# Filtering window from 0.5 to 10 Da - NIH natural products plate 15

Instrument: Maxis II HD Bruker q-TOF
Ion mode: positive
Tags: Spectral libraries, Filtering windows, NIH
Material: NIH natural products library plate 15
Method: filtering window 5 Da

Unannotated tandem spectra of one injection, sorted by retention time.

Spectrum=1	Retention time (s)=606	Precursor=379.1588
|mass/charge|abundance|
|:-:|:-:|
|186.066|100|
|187.070|14|
|248.065|5|
|326.103|3|
$$$$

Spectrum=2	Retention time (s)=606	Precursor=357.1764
|mass/charge|abundance|
|:-:|:-:|
|103.054|4|
|135.080|4|
|138.069|5|
|150.068|5|
|162.068|5|
|163.076|41|
|164.082|9|
|165.054|15|
|165.091|100|
|166.095|11|
|191.107|34|
|192.110|4|
|193.087|41|
|194.094|80|
|195.098|9|
|219.101|3|
$$$$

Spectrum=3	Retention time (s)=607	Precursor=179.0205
|mass/charge|abundance|
|:-:|:-:|
|91.055|6|
|101.003|100|
|102.997|4|
|119.050|16|
|143.086|4|
|162.977|6|
|163.037|6|
$$$$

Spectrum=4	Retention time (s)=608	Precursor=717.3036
|mass/charge|abundance|
|:-:|:-:|
|151.076|4|
|195.066|27|
|221.082|26|
|222.085|3|
|249.078|100|
|250.080|12|
|317.139|10|
|353.138|3|
|381.133|8|
|389.160|39|
|390.163|9|
|417.155|11|
$$$$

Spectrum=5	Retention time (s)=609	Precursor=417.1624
|mass/charge|abundance|
|:-:|:-:|
|195.066|100|
|196.069|11|
|206.058|5|
|221.082|97|
|222.085|14|
|223.095|6|
|246.066|4|
|249.077|17|
|338.173|25|
|339.175|6|
|378.122|3|
|389.160|54|
|390.162|15|
$$$$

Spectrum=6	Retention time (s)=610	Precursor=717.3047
|mass/charge|abundance|
|:-:|:-:|
|151.076|3|
|195.066|27|
|221.082|24|
|222.085|4|
|249.077|100|
|250.080|12|
|317.139|11|
|353.138|4|
|381.133|9|
|389.160|41|
|390.163|10|
|417.154|12|
|418.158|3|
|549.211|3|
$$$$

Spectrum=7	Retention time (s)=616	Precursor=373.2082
|mass/charge|abundance|
|:-:|:-:|
|83.087|8|
|90.978|7|
|121.104|8|
|139.074|16|
|151.076|59|
|165.053|8|
|165.089|32|
|167.070|51|
|179.106|36|
|191.116|10|
|209.092|10|
|217.123|34|
|235.135|100|
|268.277|8|
|291.194|11|
|297.141|14|
|323.130|19|
|355.189|13|
|359.242|27|
|371.163|31|
|371.203|15|
|371.240|12|
$$$$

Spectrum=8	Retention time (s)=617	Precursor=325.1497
|mass/charge|abundance|
|:-:|:-:|
|183.080|7|
|195.079|7|
|197.060|8|
|209.061|7|
|209.095|11|
|221.062|10|
|223.076|9|
|237.092|26|
|250.098|10|
|251.143|24|
|253.159|30|
|254.163|8|
|265.087|19|
|269.153|8|
|279.138|100|
|280.140|15|
|281.153|91|
|282.158|23|
|296.104|10|
|297.148|23|
|307.133|79|
|308.135|19|
$$$$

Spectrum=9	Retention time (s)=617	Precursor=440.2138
|mass/charge|abundance|
|:-:|:-:|
|199.014|8|
|317.066|6|
|384.143|100|
|385.146|25|
$$$$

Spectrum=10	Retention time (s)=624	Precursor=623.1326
|mass/charge|abundance|
|:-:|:-:|
|229.051|3|
|257.045|17|
|258.049|3|
|275.055|12|
|287.053|5|
|303.032|4|
|329.012|43|
|330.014|7|
|531.075|28|
|532.079|9|
|549.081|6|
|559.068|16|
|560.077|6|
|563.098|12|
|564.103|4|
|591.095|100|
|592.098|38|
|593.095|10|
|609.105|3|
$$$$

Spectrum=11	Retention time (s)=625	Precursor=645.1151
|mass/charge|abundance|
|:-:|:-:|
|326.026|39|
|592.101|42|
|613.078|100|
|614.081|69|
|624.130|30|
$$$$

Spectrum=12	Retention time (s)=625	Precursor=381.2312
|mass/charge|abundance|
|:-:|:-:|
|79.021|17|
|85.063|14|
|86.099|10|
|89.038|9|
|135.119|13|
|202.034|14|
|244.216|10|
|265.016|9|
|293.244|9|
|301.208|21|
|305.094|9|
|309.018|19|
|311.019|10|
|318.013|26|
|323.028|10|
|323.088|11|
|326.101|16|
|327.091|11|
|340.053|10|
|353.037|16|
|379.187|100|
|379.248|13|
$$$$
